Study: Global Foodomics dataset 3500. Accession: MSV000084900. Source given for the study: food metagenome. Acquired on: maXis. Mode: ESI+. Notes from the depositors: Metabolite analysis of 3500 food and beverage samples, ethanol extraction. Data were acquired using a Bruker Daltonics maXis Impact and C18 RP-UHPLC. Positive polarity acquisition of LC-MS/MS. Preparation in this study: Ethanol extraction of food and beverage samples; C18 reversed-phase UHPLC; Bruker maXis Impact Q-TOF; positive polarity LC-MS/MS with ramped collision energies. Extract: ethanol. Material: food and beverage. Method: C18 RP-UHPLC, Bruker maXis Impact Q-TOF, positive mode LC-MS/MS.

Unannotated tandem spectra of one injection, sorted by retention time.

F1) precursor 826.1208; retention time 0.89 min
data <- data.frame(mz = c(622.0287, 188.0691, 623.0323, 205.0960, 189.0728),
  intensity = c(100, 25, 15, 13, 3))

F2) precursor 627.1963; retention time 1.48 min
data <- data.frame(mz = c(351.0864, 624.0336, 333.0745, 352.0881, 369.0888, 627.1946, 240.0540, 222.0430, 625.0430, 542.0120, 305.0787, 499.1580, 166.0829, 554.1080),
  intensity = c(100, 75, 20, 17, 17, 16, 15, 14, 14, 11, 10, 9, 8, 8))

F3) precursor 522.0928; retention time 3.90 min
data <- data.frame(mz = c(255.0635, 277.0454, 481.1093, 256.0672, 329.0329, 455.0603, 237.0260, 439.1003, 371.0395, 473.0739, 353.0321, 383.0421, 365.0298, 456.0686),
  intensity = c(100, 33, 25, 16, 13, 10, 8, 7, 6, 5, 4, 4, 4, 4))

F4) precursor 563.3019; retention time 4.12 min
data <- data.frame(mz = c(271.0591, 177.0536, 272.0618, 255.0682, 151.0393, 145.0273, 217.1310, 499.2538, 333.0303, 256.0754, 332.0422),
  intensity = c(100, 23, 19, 11, 9, 7, 7, 7, 5, 5, 5))

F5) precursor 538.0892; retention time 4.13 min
data <- data.frame(mz = c(287.0535, 288.0593, 271.0607, 158.0262, 293.0421, 363.0348, 255.0658, 345.0249, 176.0369, 177.0536, 207.0633, 274.0374, 357.0257, 159.0263),
  intensity = c(100, 27, 27, 18, 11, 11, 10, 10, 9, 9, 8, 8, 7, 7))

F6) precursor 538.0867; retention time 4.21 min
data <- data.frame(mz = c(271.0588, 293.0404, 363.0370, 345.0279, 272.0607, 455.0928, 294.0450, 327.0150, 497.1086, 489.0723, 387.0366, 364.0412, 523.0817, 346.0307),
  intensity = c(100, 90, 29, 22, 18, 11, 9, 7, 6, 6, 5, 5, 4, 3))

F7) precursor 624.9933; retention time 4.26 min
data <- data.frame(mz = c(622.0288, 623.0316, 540.0062, 477.9876, 558.0164, 393.9695, 475.9915),
  intensity = c(100, 18, 12, 4, 4, 2, 2))

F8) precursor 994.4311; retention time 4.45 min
data <- data.frame(mz = c(205.0950, 606.2571, 273.1214, 419.1938, 588.2441, 306.1441, 994.4310, 188.0689, 301.1194, 136.0739, 318.1451, 402.1665, 623.2868, 374.1738),
  intensity = c(100, 87, 58, 54, 50, 50, 49, 47, 45, 41, 38, 36, 30, 29))

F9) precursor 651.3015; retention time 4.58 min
data <- data.frame(mz = c(337.1177, 338.1221, 462.2018, 339.1326, 369.1451, 494.2285, 436.2226, 187.0587, 370.1487, 495.2309, 463.2041, 311.1373, 371.1566, 127.0378),
  intensity = c(100, 56, 36, 36, 31, 26, 22, 17, 15, 15, 14, 14, 13, 13))

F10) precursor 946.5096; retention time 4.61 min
data <- data.frame(mz = c(439.3561, 421.3464, 440.3596, 141.0175, 457.3669, 422.3493, 163.0587, 159.0274, 423.3546, 381.3110, 458.3718, 403.3330, 149.1311, 441.3629),
  intensity = c(100, 80, 30, 28, 26, 24, 20, 16, 11, 11, 10, 9, 9, 8))

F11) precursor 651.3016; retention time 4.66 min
data <- data.frame(mz = c(436.2214, 339.1334, 337.1165, 619.2773, 338.1242, 311.1378, 462.2013, 620.2799, 437.2261, 369.1446, 494.2293, 297.1226, 458.1721, 463.2045),
  intensity = c(100, 78, 64, 61, 55, 43, 43, 29, 26, 23, 22, 18, 18, 17))

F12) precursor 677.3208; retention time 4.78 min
data <- data.frame(mz = c(127.0376, 187.0594, 439.3562, 109.0279, 457.3661, 421.3449, 141.0174, 247.0806, 145.0490, 440.3591, 169.0493, 163.0591, 458.3673, 97.0283),
  intensity = c(100, 75, 72, 68, 55, 41, 35, 28, 28, 25, 22, 21, 21, 17))

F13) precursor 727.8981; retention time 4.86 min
data <- data.frame(mz = c(326.1692, 183.1492, 727.8961, 469.2400, 110.0699, 327.1692, 211.1423, 439.2528, 267.1049, 70.0648, 184.1500, 582.3242, 411.2614, 165.0903),
  intensity = c(100, 77, 62, 38, 36, 24, 24, 21, 20, 19, 19, 16, 16, 16))

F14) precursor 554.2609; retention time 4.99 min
data <- data.frame(mz = c(136.0744, 181.0965, 159.0892, 209.0903, 273.1234, 169.0751, 301.1550, 245.1261, 401.1826, 427.2316, 146.0580, 137.0777, 158.0836, 301.1186),
  intensity = c(100, 30, 27, 25, 22, 15, 14, 12, 10, 9, 9, 9, 7, 7))

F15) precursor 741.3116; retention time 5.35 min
data <- data.frame(mz = c(741.3130, 169.0483, 497.0813, 488.2364, 423.0774, 109.0269, 479.2284, 441.0909, 523.1260, 127.0357, 488.7325, 479.7326, 331.1008, 145.0480),
  intensity = c(100, 70, 65, 60, 54, 48, 36, 33, 31, 30, 25, 24, 17, 17))

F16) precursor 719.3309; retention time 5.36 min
data <- data.frame(mz = c(109.0276, 169.0484, 439.3574, 457.3677, 127.0381, 421.3465, 141.0173, 331.1021, 440.3603, 163.0585, 458.3706, 139.0379, 422.3502, 145.0481),
  intensity = c(100, 93, 50, 38, 38, 31, 25, 20, 17, 15, 15, 13, 12, 11))

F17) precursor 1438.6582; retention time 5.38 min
data <- data.frame(mz = c(331.1015, 169.0483, 439.3567, 457.3679, 271.0801, 109.0277, 421.3463, 332.1046, 211.0589, 440.3604, 163.0591, 458.3716, 170.0518, 615.3899),
  intensity = c(100, 90, 30, 24, 23, 22, 17, 14, 10, 10, 9, 8, 7, 6))

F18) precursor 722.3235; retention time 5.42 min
data <- data.frame(mz = c(169.0480, 109.0274, 141.0167, 127.0382, 85.0288, 331.1002, 462.2383, 485.1272, 421.3424, 467.0708, 129.0534, 493.1164, 479.2313, 393.0713),
  intensity = c(100, 74, 38, 32, 23, 23, 21, 20, 20, 17, 17, 16, 14, 14))

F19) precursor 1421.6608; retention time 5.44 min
data <- data.frame(mz = c(169.0480, 331.1011, 109.0278, 439.3560, 457.3670, 271.0805, 421.3467, 332.1045, 211.0589, 440.3604, 170.0508, 458.3698, 127.0367, 615.3887),
  intensity = c(100, 81, 25, 25, 21, 19, 13, 13, 12, 10, 9, 6, 5, 5))

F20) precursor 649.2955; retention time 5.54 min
data <- data.frame(mz = c(141.0164, 109.0277, 169.0474, 485.1261, 471.2477, 462.2414, 127.0387, 331.1016, 503.1348, 159.0275, 462.7426, 109.0995, 361.0738, 471.7474),
  intensity = c(100, 64, 57, 51, 39, 33, 29, 25, 24, 22, 19, 16, 15, 14))

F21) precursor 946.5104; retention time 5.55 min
data <- data.frame(mz = c(439.3569, 421.3464, 457.3687, 440.3598, 422.3491, 141.0172, 163.0589, 458.3692, 145.0458, 219.1731, 597.3798, 423.3602, 159.0287, 403.3333),
  intensity = c(100, 73, 48, 37, 31, 28, 16, 15, 11, 11, 10, 10, 10, 10))

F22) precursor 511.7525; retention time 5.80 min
data <- data.frame(mz = c(481.0863, 279.0363, 500.2440, 335.0261, 425.0977, 293.0175, 500.7455, 482.0905, 261.0272, 280.0620, 149.1308, 175.1474, 426.1021, 207.0301),
  intensity = c(100, 71, 35, 29, 27, 22, 21, 18, 17, 17, 12, 12, 11, 10))

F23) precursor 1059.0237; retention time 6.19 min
data <- data.frame(mz = c(477.1222, 423.3596, 145.0480, 478.1237, 424.3624, 405.3513, 127.0369, 147.0638, 408.3686, 85.0276, 841.9511, 141.0135, 407.3654, 129.0520),
  intensity = c(100, 53, 30, 18, 18, 15, 14, 9, 9, 8, 7, 7, 7, 7))

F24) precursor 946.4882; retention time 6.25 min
data <- data.frame(mz = c(946.4863, 361.0735, 423.3624, 362.0748, 145.0497, 835.4081, 424.3658, 127.0359, 836.4169, 343.0603, 269.0595, 441.3725, 418.2111, 607.3968),
  intensity = c(100, 30, 4, 4, 4, 3, 3, 3, 2, 2, 2, 2, 2, 1))

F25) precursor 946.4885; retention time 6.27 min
data <- data.frame(mz = c(946.4881, 361.0756, 423.3643, 441.3646, 424.3667, 437.1944),
  intensity = c(100, 54, 35, 25, 15, 10))

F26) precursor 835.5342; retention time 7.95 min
data <- data.frame(mz = c(575.5040, 576.5063, 184.0719, 577.5096, 263.2363, 185.0748, 337.2716, 832.5678, 833.5951, 313.2732, 239.2346),
  intensity = c(100, 56, 46, 13, 9, 9, 7, 6, 5, 5, 4))

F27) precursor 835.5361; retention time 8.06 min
data <- data.frame(mz = c(575.5038, 184.0719, 576.5071, 577.5082, 263.2348, 185.0752, 95.0839, 313.2799, 716.4797, 816.5726, 109.1011, 817.5895, 772.4729),
  intensity = c(100, 60, 44, 12, 5, 5, 4, 4, 4, 3, 3, 2, 2))

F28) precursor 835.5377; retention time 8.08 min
data <- data.frame(mz = c(575.5042, 184.0717, 576.5075, 577.5032, 263.2355, 816.5801, 313.2728, 185.0771, 649.4983, 123.1167, 716.4882, 109.0986, 137.1313, 239.2312),
  intensity = c(100, 91, 36, 9, 7, 4, 4, 3, 3, 3, 3, 3, 3, 3))

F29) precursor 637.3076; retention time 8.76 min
data <- data.frame(mz = c(581.2430, 637.3063, 525.1804, 582.2466, 393.0849, 337.0224, 526.1840, 583.2474, 394.0905, 147.1144, 469.1237, 239.0467, 295.1102, 338.0268),
  intensity = c(100, 41, 37, 37, 31, 23, 9, 7, 5, 5, 5, 4, 3, 3))

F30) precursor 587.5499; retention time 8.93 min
data <- data.frame(mz = c(587.5491, 585.3748),
  intensity = c(100, 5))

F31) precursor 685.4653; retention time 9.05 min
data <- data.frame(mz = c(685.4666, 317.2064, 184.0728, 373.2304, 391.2483, 585.3781, 335.2245),
  intensity = c(100, 7, 7, 5, 5, 4, 4))

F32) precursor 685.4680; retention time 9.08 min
data <- data.frame(mz = c(685.4657, 184.0738, 683.4464, 317.2006),
  intensity = c(100, 8, 4, 4))

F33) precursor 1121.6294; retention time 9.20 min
data <- data.frame(mz = c(1121.6289, 843.4069, 780.5447, 335.2579, 614.4959),
  intensity = c(100, 4, 3, 2, 2))

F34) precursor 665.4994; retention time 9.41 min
data <- data.frame(mz = c(665.4997, 353.2307, 409.2596, 663.4749, 311.2966),
  intensity = c(100, 12, 10, 8, 5))

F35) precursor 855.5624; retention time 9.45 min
data <- data.frame(mz = c(283.0190, 577.5201, 855.5659, 578.5251, 599.5031, 853.5518, 579.5218, 284.0197, 852.5389, 265.0078, 600.5080, 239.2421, 265.2542),
  intensity = c(100, 40, 35, 15, 6, 6, 4, 3, 3, 3, 3, 2, 2))

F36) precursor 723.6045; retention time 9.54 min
data <- data.frame(mz = c(723.6050, 601.5223, 579.5302),
  intensity = c(100, 1, 1))

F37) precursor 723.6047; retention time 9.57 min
data <- data.frame(mz = c(723.6050),
  intensity = c(100))

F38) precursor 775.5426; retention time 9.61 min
data <- data.frame(mz = c(184.0726, 633.5103, 335.2620, 185.0757, 336.2651, 535.4364, 634.5148, 735.4604, 721.4810, 575.4990, 638.4915, 333.2327, 590.4896),
  intensity = c(100, 13, 9, 7, 5, 5, 4, 4, 4, 4, 4, 3, 3))

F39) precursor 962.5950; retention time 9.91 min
data <- data.frame(mz = c(962.5937, 683.3648, 681.3517, 736.5378, 799.5284, 682.3447, 633.5091, 684.3714, 355.1696, 737.5419, 184.0727),
  intensity = c(100, 6, 6, 5, 3, 3, 2, 2, 1, 1, 1))

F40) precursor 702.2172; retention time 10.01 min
data <- data.frame(mz = c(355.0707, 299.0626, 359.0300, 223.0635, 356.0714, 285.0081, 601.5221, 371.1010, 225.0436, 429.0897, 357.0685, 360.0301, 300.0612, 577.5192),
  intensity = c(100, 65, 49, 48, 36, 27, 26, 25, 22, 21, 20, 19, 18, 14))

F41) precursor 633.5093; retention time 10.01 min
data <- data.frame(mz = c(633.5115, 467.4148, 383.3164, 405.2952, 489.3975, 468.4168, 95.0868, 411.3495, 412.3486, 433.3269, 490.3922, 469.4235),
  intensity = c(100, 14, 9, 9, 8, 6, 6, 5, 5, 4, 4, 4))

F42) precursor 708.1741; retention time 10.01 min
data <- data.frame(mz = c(708.1735, 571.4752, 356.0712, 572.4863, 357.0681, 300.0604, 291.2341, 705.5231, 431.0855),
  intensity = c(100, 86, 16, 16, 14, 10, 8, 8, 8))

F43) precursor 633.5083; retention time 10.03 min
data <- data.frame(mz = c(633.5101, 467.4125, 411.3522, 383.3159, 405.2945, 127.1138, 489.3942, 490.3906, 412.3517, 211.2040),
  intensity = c(100, 14, 10, 9, 5, 5, 4, 4, 4, 4))

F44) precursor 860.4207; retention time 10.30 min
data <- data.frame(mz = c(603.5377, 283.0193, 604.5424, 577.5231, 578.5226, 842.4086, 265.2518, 824.3983, 856.3900, 284.0221, 605.5440, 597.4957, 825.3997, 843.4137),
  intensity = c(100, 94, 34, 23, 11, 10, 9, 8, 7, 7, 7, 7, 6, 6))

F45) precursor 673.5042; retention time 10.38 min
data <- data.frame(mz = c(673.5059, 335.2206, 575.5071, 391.2442, 671.4930, 576.5203, 336.2304),
  intensity = c(100, 12, 9, 8, 6, 4, 4))

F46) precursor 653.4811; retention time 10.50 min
data <- data.frame(mz = c(653.4812, 317.2104, 358.3143, 373.2395, 384.3273, 318.2166, 374.2395, 337.2752, 375.3418, 639.5879, 105.0711, 375.2557),
  intensity = c(100, 24, 16, 7, 6, 5, 5, 4, 4, 3, 2, 2))

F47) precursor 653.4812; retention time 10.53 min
data <- data.frame(mz = c(653.4812, 358.3102, 384.3322, 317.2115, 373.2357, 401.3553, 375.3360, 359.3138, 105.0741, 337.2762, 367.3013, 639.5929, 355.3040),
  intensity = c(100, 31, 18, 17, 10, 8, 6, 4, 4, 4, 4, 4, 3))

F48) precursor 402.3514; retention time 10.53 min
data <- data.frame(mz = c(137.0593, 177.0908, 402.3515, 136.0517, 138.0661, 163.0753, 150.0663, 178.0951, 191.1065, 149.0574, 151.0725, 121.0642, 149.0943, 107.0509),
  intensity = c(100, 67, 47, 30, 27, 15, 11, 7, 6, 5, 4, 4, 4, 3))

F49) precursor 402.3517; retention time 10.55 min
data <- data.frame(mz = c(137.0592, 177.0909, 138.0659, 402.3517, 136.0521, 150.0672, 163.0756, 178.0952, 191.1073, 149.0590, 151.0746, 109.0643, 108.0569, 121.0631),
  intensity = c(100, 63, 41, 40, 35, 12, 9, 8, 6, 5, 5, 5, 3, 3))

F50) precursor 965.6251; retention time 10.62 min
data <- data.frame(mz = c(965.6276, 683.3680, 685.3879, 339.2900, 963.7042, 961.6750, 337.2734, 603.5364, 338.2845, 907.7949, 620.5397),
  intensity = c(100, 4, 3, 2, 2, 1, 1, 1, 1, 1, 1))

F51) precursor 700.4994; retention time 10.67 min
data <- data.frame(mz = c(559.4749, 560.4804, 337.2751, 601.5250, 577.5238, 263.2369, 135.1137, 338.2772, 561.4840, 575.5011, 602.5280, 184.0710, 384.3358, 306.2812),
  intensity = c(100, 44, 20, 20, 19, 9, 9, 8, 7, 6, 6, 5, 5, 5))

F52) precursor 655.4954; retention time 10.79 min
data <- data.frame(mz = c(655.4958, 319.2279, 337.2766, 375.2542, 376.2495),
  intensity = c(100, 20, 6, 6, 2))

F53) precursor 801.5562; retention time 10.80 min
data <- data.frame(mz = c(801.5579, 184.0744, 521.3129, 799.5710, 623.5063, 617.4575, 747.4915, 798.5720, 453.3299, 523.3271, 635.4738, 337.2770, 519.3371, 522.3166),
  intensity = c(100, 22, 14, 8, 4, 3, 3, 3, 3, 3, 3, 3, 2, 2))

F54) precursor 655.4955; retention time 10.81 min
data <- data.frame(mz = c(655.4961, 319.2216, 375.2548, 320.2309, 337.2754, 376.2529),
  intensity = c(100, 14, 6, 4, 4, 3))

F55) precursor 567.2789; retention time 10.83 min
data <- data.frame(mz = c(438.3497, 439.3513, 282.2803, 310.3082, 564.6155, 440.3548, 327.3385, 311.3155, 299.3050, 172.0493, 281.2927, 283.2853),
  intensity = c(100, 35, 21, 11, 6, 5, 5, 4, 4, 3, 3, 3))

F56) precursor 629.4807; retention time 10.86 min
data <- data.frame(mz = c(629.4803, 317.2091, 335.2617, 373.2406, 277.2181, 179.1438, 585.5388, 627.5319, 318.2142),
  intensity = c(100, 15, 10, 8, 6, 6, 6, 4, 4))

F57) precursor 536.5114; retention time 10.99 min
data <- data.frame(mz = c(262.2546, 282.2800, 280.2641, 263.2567, 299.3066, 336.8072, 381.8039, 426.8021, 408.8004, 489.8076, 283.2861, 354.8128, 318.7921, 281.2948),
  intensity = c(100, 56, 32, 17, 14, 12, 11, 10, 9, 9, 8, 7, 7, 7))

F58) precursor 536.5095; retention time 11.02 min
data <- data.frame(mz = c(262.2534, 282.2809, 280.2659, 263.2576, 336.8060, 299.3072, 283.2807, 318.7911, 281.2903, 250.2511, 426.7985, 281.2703, 354.8162, 381.7986),
  intensity = c(100, 41, 33, 21, 12, 11, 10, 9, 8, 8, 7, 6, 6, 5))

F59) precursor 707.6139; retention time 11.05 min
data <- data.frame(mz = c(707.6141, 705.5983),
  intensity = c(100, 1))

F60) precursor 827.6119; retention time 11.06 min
data <- data.frame(mz = c(827.6090, 825.5943, 547.4437, 335.2220, 531.4060, 545.3526, 277.2196, 543.3267, 653.4838, 657.5040, 637.4874, 515.3847, 333.2075, 655.4893),
  intensity = c(100, 72, 12, 8, 6, 5, 4, 4, 4, 4, 4, 3, 3, 3))

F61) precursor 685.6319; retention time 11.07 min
data <- data.frame(mz = c(386.3449, 384.3296, 387.3484, 401.3559, 385.3334, 403.3708, 667.6206, 105.0708, 355.3026, 668.6242, 404.3753, 388.3526, 402.3568, 131.0858),
  intensity = c(100, 56, 30, 22, 18, 18, 17, 12, 8, 6, 5, 5, 5, 4))

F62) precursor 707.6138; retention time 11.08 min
data <- data.frame(mz = c(707.6129, 705.5961),
  intensity = c(100, 9))

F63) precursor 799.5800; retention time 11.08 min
data <- data.frame(mz = c(799.5797, 184.0757, 543.3301, 489.3551, 333.2099, 627.4622, 797.6966, 275.1989, 521.3475, 293.2122),
  intensity = c(100, 13, 10, 6, 6, 5, 3, 3, 3, 3))

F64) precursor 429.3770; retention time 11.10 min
data <- data.frame(mz = c(165.0910, 164.0839, 205.1238, 163.1125, 191.1071, 177.0925, 166.0949, 429.3775, 149.0964, 219.1383, 206.1257, 135.0771, 151.0761, 136.0854),
  intensity = c(100, 17, 16, 13, 12, 10, 8, 8, 6, 6, 5, 5, 4, 4))

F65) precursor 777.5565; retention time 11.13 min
data <- data.frame(mz = c(777.5572, 184.0748, 521.3105, 497.3170, 522.3185, 498.3139, 638.4958, 637.4899, 337.2760, 775.5771),
  intensity = c(100, 30, 13, 6, 4, 3, 3, 3, 2, 2))

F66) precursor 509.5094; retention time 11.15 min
data <- data.frame(mz = c(254.2495, 282.2810, 283.2851, 226.2175, 310.3132, 255.2529, 271.2762, 253.2652, 299.3078, 281.2973, 300.3097, 256.2645, 327.3379, 509.5093),
  intensity = c(100, 91, 25, 16, 14, 14, 14, 13, 13, 10, 6, 6, 5, 5))

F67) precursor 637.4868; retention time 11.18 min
data <- data.frame(mz = c(637.4876, 283.2640, 311.3011, 339.2933, 335.2596, 634.4729, 337.2782, 312.3109, 359.2562),
  intensity = c(100, 10, 7, 4, 4, 3, 3, 2, 2))

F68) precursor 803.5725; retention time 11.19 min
data <- data.frame(mz = c(637.4867, 638.4902, 803.5750, 800.5833, 639.4844, 801.5840, 337.2816, 799.5688, 623.5065, 184.0767, 523.3313, 301.2144, 521.3135, 522.3145),
  intensity = c(100, 38, 33, 9, 7, 4, 3, 3, 3, 3, 2, 2, 2, 2))

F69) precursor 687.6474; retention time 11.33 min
data <- data.frame(mz = c(687.6472, 685.4439, 685.6261, 547.4746, 685.5239),
  intensity = c(100, 18, 5, 2, 2))

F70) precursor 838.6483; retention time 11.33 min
data <- data.frame(mz = c(838.6492, 836.6249),
  intensity = c(100, 2))

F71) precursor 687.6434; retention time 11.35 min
data <- data.frame(mz = c(687.6465, 685.4474, 547.4789, 629.3800, 685.6294),
  intensity = c(100, 74, 8, 3, 3))

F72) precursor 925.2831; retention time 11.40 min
data <- data.frame(mz = c(355.0733, 371.1056, 359.0337, 299.0635, 429.0952, 356.0748, 223.0654, 372.1060, 445.1241, 357.0692, 297.0862, 360.0330, 430.0934, 373.0997),
  intensity = c(100, 66, 50, 48, 42, 39, 25, 23, 20, 20, 18, 16, 13, 13))

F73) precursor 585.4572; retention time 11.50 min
data <- data.frame(mz = c(585.4579, 529.3912),
  intensity = c(100, 7))

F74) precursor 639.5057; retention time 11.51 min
data <- data.frame(mz = c(639.5057, 283.2674, 311.2969),
  intensity = c(100, 11, 9))

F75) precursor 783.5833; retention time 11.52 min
data <- data.frame(mz = c(783.5872, 184.0749, 613.4853, 317.2124, 614.4969, 489.3708, 640.5070, 185.0776, 781.5726, 612.4746, 527.3381, 780.5622),
  intensity = c(100, 67, 18, 16, 8, 7, 7, 6, 5, 5, 5, 4))

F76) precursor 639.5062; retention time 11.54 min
data <- data.frame(mz = c(639.5058, 283.2687, 311.2987),
  intensity = c(100, 23, 10))

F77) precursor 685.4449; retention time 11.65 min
data <- data.frame(mz = c(685.4473, 237.1089),
  intensity = c(100, 4))

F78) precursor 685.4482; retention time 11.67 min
data <- data.frame(mz = c(685.4456, 685.6187, 685.5412),
  intensity = c(100, 3, 3))

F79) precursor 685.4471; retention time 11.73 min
data <- data.frame(mz = c(685.4467, 685.5861, 685.3251),
  intensity = c(100, 1, 1))

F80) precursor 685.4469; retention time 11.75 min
data <- data.frame(mz = c(685.4468),
  intensity = c(100))

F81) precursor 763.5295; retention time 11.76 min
data <- data.frame(mz = c(101.0722, 621.4967, 164.0101, 719.4771, 599.5147, 622.5001, 763.5263, 102.0738, 120.9677, 720.4813, 439.2278, 600.5258),
  intensity = c(100, 13, 13, 8, 7, 7, 6, 6, 6, 4, 3, 2))

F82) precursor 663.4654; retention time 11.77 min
data <- data.frame(mz = c(495.2732, 551.3367, 607.4019, 496.2759, 439.2105, 552.3407, 663.4681, 608.4037, 440.2092, 497.2810, 383.1476, 553.3434, 311.2960, 609.4173),
  intensity = c(100, 86, 49, 34, 31, 31, 21, 21, 10, 8, 6, 5, 4, 3))

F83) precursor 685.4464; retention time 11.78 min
data <- data.frame(mz = c(685.4462),
  intensity = c(100))

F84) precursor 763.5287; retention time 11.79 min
data <- data.frame(mz = c(101.0721, 164.0103, 621.4958, 599.5135, 719.4764, 763.5228, 120.9666, 622.4960, 102.0747, 720.4772, 98.0724, 600.5157),
  intensity = c(100, 13, 11, 8, 7, 7, 6, 6, 5, 4, 3, 3))

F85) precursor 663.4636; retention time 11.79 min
data <- data.frame(mz = c(495.2731, 551.3367, 607.4000, 439.2091, 496.2779, 552.3386, 608.4025, 663.4637, 440.2133, 383.1457, 497.2784, 553.3453, 609.4013, 384.1487),
  intensity = c(100, 85, 47, 37, 36, 32, 20, 18, 12, 9, 7, 7, 4, 3))

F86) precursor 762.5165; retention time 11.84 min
data <- data.frame(mz = c(164.0096, 762.5150, 621.4941, 101.0723, 719.4766, 599.5135, 120.9667, 622.4986, 720.4771, 600.5178, 263.2409, 439.2297, 601.5117, 623.5031),
  intensity = c(100, 84, 78, 64, 57, 49, 46, 35, 21, 17, 15, 12, 7, 6))

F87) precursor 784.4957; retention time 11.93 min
data <- data.frame(mz = c(784.4974, 184.0754, 124.0869, 504.2489, 439.2351, 167.9796, 325.2125, 185.9900, 615.5042, 616.5119, 505.2552, 461.2151, 125.0843),
  intensity = c(100, 24, 13, 12, 11, 6, 6, 6, 6, 4, 4, 4, 3))

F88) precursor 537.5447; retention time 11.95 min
data <- data.frame(mz = c(282.2823, 299.3090, 283.2859, 281.2980, 300.3145, 537.5380),
  intensity = c(100, 22, 21, 15, 6, 3))

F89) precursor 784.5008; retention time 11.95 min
data <- data.frame(mz = c(784.4968, 615.5049, 184.0753, 616.5114, 325.2166, 124.0877, 439.2290, 167.9798, 504.2466, 505.2556, 440.2298),
  intensity = c(100, 46, 32, 25, 19, 18, 7, 7, 5, 4, 4))

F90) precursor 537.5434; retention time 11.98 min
data <- data.frame(mz = c(282.2822, 299.3098, 283.2859, 281.2985, 300.3139, 537.5437),
  intensity = c(100, 22, 20, 15, 4, 3))

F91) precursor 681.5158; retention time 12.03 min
data <- data.frame(mz = c(681.5169, 615.5027, 616.5063, 379.2914, 607.4066, 401.2708, 599.5105, 608.3878, 617.5150),
  intensity = c(100, 60, 17, 16, 10, 10, 10, 8, 7))
